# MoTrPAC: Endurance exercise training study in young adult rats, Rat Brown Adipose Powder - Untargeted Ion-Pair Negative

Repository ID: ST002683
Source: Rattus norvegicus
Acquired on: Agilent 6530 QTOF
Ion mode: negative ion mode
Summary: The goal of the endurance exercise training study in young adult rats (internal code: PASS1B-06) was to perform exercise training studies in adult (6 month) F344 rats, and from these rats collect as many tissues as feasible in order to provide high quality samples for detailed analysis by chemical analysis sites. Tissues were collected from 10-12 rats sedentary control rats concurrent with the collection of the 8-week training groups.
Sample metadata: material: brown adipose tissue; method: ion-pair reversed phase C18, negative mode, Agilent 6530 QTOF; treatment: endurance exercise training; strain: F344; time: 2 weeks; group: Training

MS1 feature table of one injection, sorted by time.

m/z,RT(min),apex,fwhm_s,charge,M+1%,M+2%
387.026,7.45,6.6e3,11,-,-,-
516.957,7.45,4.0e3,11,-,-,-
392.966,7.45,4.0e3,16,-,-,-
587.003,7.45,4.0e3,9,-,-,-
416.981,7.45,3.6e3,17,-,-,-
580.985,7.45,3.6e3,9,-,-,-
258.991,7.45,3.3e3,12,-,-,-
598.958,7.45,2.9e3,9,-,-,-
356.993,7.45,2.6e3,11,-,-,-
173.014,7.45,2.4e3,28,-,-,-
244.999,7.47,4.8e3,12,-,-,-
169.012,7.47,4.2e3,13,-,-,-
409.001,7.47,4.2e3,14,-,-,-
327.000,7.47,3.8e3,13,-,-,-
450.994,7.47,3.2e3,15,-,-,-
508.976,7.47,2.7e3,13,-,-,-
538.983,7.47,2.4e3,10,-,-,-
368.986,7.47,2.3e3,10,-,-,-
368.154,7.47,2.3e3,9,-,-,-
548.987,7.48,2.5e3,11,-,-,-
415.018,7.48,2.3e3,8,-,-,-
349.012,7.50,2.6e3,7,-,-,-
377.004,7.50,2.4e3,8,-,-,-
115.997,7.50,2.2e3,7,-,-,-
187.982,7.52,5.7e3,8,-,-,-
213.002,7.52,3.9e3,7,-,-,-
442.977,7.52,3.4e3,9,-,-,-
157.012,7.52,3.2e3,5,-,-,-
206.981,7.52,2.8e3,6,-,-,-
466.986,7.52,2.5e3,19,-,-,-
85.028,7.52,2.4e3,5,-,-,-
1024.007,7.52,2.4e3,4,-,-,-
534.986,7.52,2.3e3,6,-,-,-
540.980,7.52,2.3e3,8,-,-,-
355.004,7.53,1.0e4,6,-,-,-
87.010,7.53,1.0e4,9,-,-,-
103.004,7.53,9.0e3,6,-,-,-
339.007,7.53,5.5e3,8,-,-,-
464.999,7.53,4.5e3,6,-,-,-
113.023,7.53,4.2e3,8,-,-,-
189.008,7.53,4.1e3,7,-,-,-
424.999,7.53,3.8e3,9,-,-,-
185.007,7.53,3.7e3,6,-,-,-
342.996,7.53,3.4e3,8,-,-,-
370.989,7.53,2.6e3,5,-,-,-
288.986,7.53,2.3e3,4,-,-,-
190.993,7.53,2.3e3,5,-,-,-
348.971,7.53,2.2e3,10,-,-,-
320.093,7.55,5.6e3,6,-,-,-
437.001,7.55,3.2e3,6,-,-,-
197.007,7.55,2.9e3,8,-,-,-
413.083,7.55,2.7e3,7,-,-,-
590.985,7.55,2.4e3,8,-,-,-
584.980,7.55,2.3e3,8,-,-,-
421.005,7.55,2.3e3,11,-,-,-
342.075,7.57,2.6e3,4,-,-,-
311.015,7.58,7.3e3,9,-,-,-
313.991,7.58,4.0e3,7,-,-,-
490.988,7.58,3.9e3,8,-,-,-
333.000,7.58,2.7e3,8,-,-,-
432.114,7.58,2.5e3,10,-,-,-
340.120,7.60,2.4e3,5,-,-,-
374.994,7.62,7.8e3,15,-,-,-
132.924,7.62,7.5e3,30,-,-,-
562.985,7.62,2.4e3,13,-,-,-
572.992,7.62,2.3e3,13,-,-,-
456.996,7.63,6.4e3,12,-,-,-
292.990,7.63,3.3e3,6,-,-,-
199.023,7.63,2.9e3,5,-,-,-
426.021,7.63,2.5e3,22,-,-,-
299.160,7.63,2.4e3,13,-,-,-
59.015,7.65,1.2e4,35,-,-,-
276.942,7.65,4.9e3,19,-,-,-
400.985,7.65,3.5e3,18,-,-,-
511.018,7.65,3.0e3,13,-,-,-
119.036,7.65,2.6e3,14,-,-,-
301.981,7.65,2.3e3,18,-,-,-
345.015,7.65,2.2e3,13,-,-,-
143.992,7.67,7.7e3,16,-,-,-
587.004,7.67,4.8e3,13,-,-,-
454.174,7.67,4.0e3,13,-,-,-
346.297,7.67,3.4e3,19,-,-,-
438.989,7.67,3.4e3,14,-,-,-
215.186,7.67,3.2e3,20,-,-,-
604.971,7.67,2.6e3,10,-,-,-
343.032,7.67,2.5e3,27,-,-,-
382.993,7.67,2.3e3,12,-,-,-
476.957,7.67,2.3e3,9,-,-,-
316.980,7.68,6.5e3,32,-,-,-
372.171,7.68,5.2e3,13,1,25,-
347.012,7.68,4.2e3,13,-,-,-
390.145,7.68,4.1e3,17,-,-,-
580.986,7.68,4.0e3,13,-,-,-
598.959,7.68,3.2e3,15,-,-,-
518.949,7.68,2.4e3,9,-,-,-
364.962,7.68,2.4e3,18,-,-,-
305.026,7.70,1.1e4,12,-,-,-
387.026,7.70,7.5e3,14,-,-,-
296.185,7.70,5.9e3,16,-,-,-
236.973,7.70,5.6e3,18,-,-,-
440.966,7.70,4.7e3,14,1,39,-
306.050,7.70,4.7e3,6,-,-,-
516.956,7.70,4.2e3,15,-,-,-
522.967,7.70,4.1e3,14,1,34,-
119.948,7.70,4.0e3,11,-,-,-
474.969,7.70,3.9e3,34,-,-,-
564.998,7.70,3.1e3,6,-,-,-
540.973,7.70,2.6e3,11,-,-,-
491.997,7.70,2.5e3,9,-,-,-
545.014,7.70,2.3e3,16,-,-,-
340.996,7.72,1.0e4,13,-,-,-
463.013,7.72,9.8e3,13,-,-,-
378.099,7.72,7.1e3,6,1,13,-
115.921,7.72,4.9e3,21,-,-,-
223.021,7.72,3.3e3,15,-,-,-
131.945,7.72,3.3e3,16,-,-,-
556.971,7.72,3.2e3,29,-,-,-
429.012,7.72,3.1e3,12,-,-,-
103.041,7.72,2.9e3,17,-,-,-
464.990,7.72,2.8e3,11,-,-,-
629.054,7.72,2.6e3,4,-,-,-
520.984,7.72,2.6e3,12,-,-,-
400.081,7.72,2.5e3,5,-,-,-
382.985,7.72,2.3e3,14,-,-,-
472.147,7.72,2.3e3,15,-,-,-
505.002,7.73,9.7e3,14,1,22,-
407.019,7.73,6.5e3,8,1,21,-
498.984,7.73,6.3e3,15,1,29,-
409.995,7.73,4.6e3,6,-,-,-
489.021,7.73,4.1e3,8,-,-,-
176.990,7.73,4.0e3,10,-,-,-
416.983,7.73,3.9e3,12,-,-,-
469.029,7.73,3.8e3,15,-,-,-
418.093,7.73,3.6e3,5,-,-,-
511.227,7.73,3.3e3,6,-,-,-
546.989,7.73,3.0e3,9,-,-,-
378.188,7.73,2.7e3,13,-,-,-
536.176,7.73,2.5e3,13,-,-,-
334.980,7.73,2.4e3,15,-,-,-
425.973,7.75,2.9e3,16,-,-,-
507.978,7.75,2.6e3,14,-,-,-
445.009,7.75,2.3e3,8,-,-,-
215.922,7.75,2.3e3,16,-,-,-
457.150,7.75,2.2e3,13,-,-,-
383.986,7.77,2.7e3,18,-,-,-
319.954,7.77,2.6e3,14,-,-,-
363.006,7.78,3.0e3,14,-,-,-
259.023,7.80,7.3e3,16,-,-,-
219.979,7.80,6.1e3,17,-,-,-
344.000,7.80,3.4e3,13,-,-,-
168.992,7.82,3.8e3,7,-,-,-
200.956,7.82,3.2e3,8,-,-,-
348.964,7.82,2.2e3,7,-,-,-
253.969,7.83,5.4e3,6,-,-,-
360.974,7.83,3.7e3,5,-,-,-
338.991,7.83,2.6e3,8,-,-,-
429.020,7.83,2.3e3,5,-,-,-
279.916,7.83,2.2e3,11,-,-,-
96.970,7.85,7.5e3,9,-,-,-
82.955,7.87,4.5e3,4,-,-,-
295.021,7.87,2.6e3,4,-,-,-
261.029,7.87,2.5e3,8,-,-,-
599.987,7.88,2.8e3,7,-,-,-
471.040,7.88,2.6e3,6,-,-,-
268.916,7.88,2.6e3,9,-,-,-
982.991,7.90,1.2e4,12,-,-,-
515.009,7.90,1.1e4,6,1,13,11
449.058,7.90,9.9e3,5,1,17,-
839.042,7.90,9.2e3,6,1,27,13
583.059,7.90,5.9e3,7,1,26,-
861.026,7.90,5.3e3,5,1,36,13
511.037,7.90,5.2e3,5,-,-,-
691.029,7.90,4.4e3,6,1,29,-
1185.058,7.90,4.2e3,6,1,26,-
495.039,7.90,4.1e3,6,-,-,-
280.023,7.90,3.5e3,6,-,-,-
508.952,7.90,2.3e3,9,-,-,-
386.025,7.92,8.4e3,6,-,-,-
429.988,7.92,7.0e3,6,-,-,-
503.000,7.92,5.7e3,6,1,23,-
486.967,7.92,5.6e3,6,-,-,-
1009.049,7.92,5.4e3,6,1,41,19
78.960,7.92,5.2e3,10,-,-,-
438.969,7.92,5.0e3,6,-,-,-
748.007,7.92,5.0e3,9,1,34,-
1163.079,7.92,4.3e3,5,1,34,24
767.022,7.92,3.2e3,6,-,-,-
685.013,7.92,3.2e3,7,1,26,23
302.004,7.92,3.2e3,7,-,-,-
481.015,7.92,3.0e3,7,-,-,-
1031.028,7.92,3.0e3,6,-,-,-
509.017,7.92,2.9e3,6,-,-,-
769.991,7.92,2.9e3,4,-,-,-
1094.023,7.92,2.4e3,6,1,49,-
745.032,7.92,2.3e3,6,-,-,-
754.025,7.93,1.1e4,6,1,24,-
427.014,7.93,8.2e3,8,-,-,-
423.971,7.93,8.0e3,6,-,-,-
1100.041,7.93,3.5e3,8,1,28,-
441.946,7.93,3.2e3,6,-,-,-
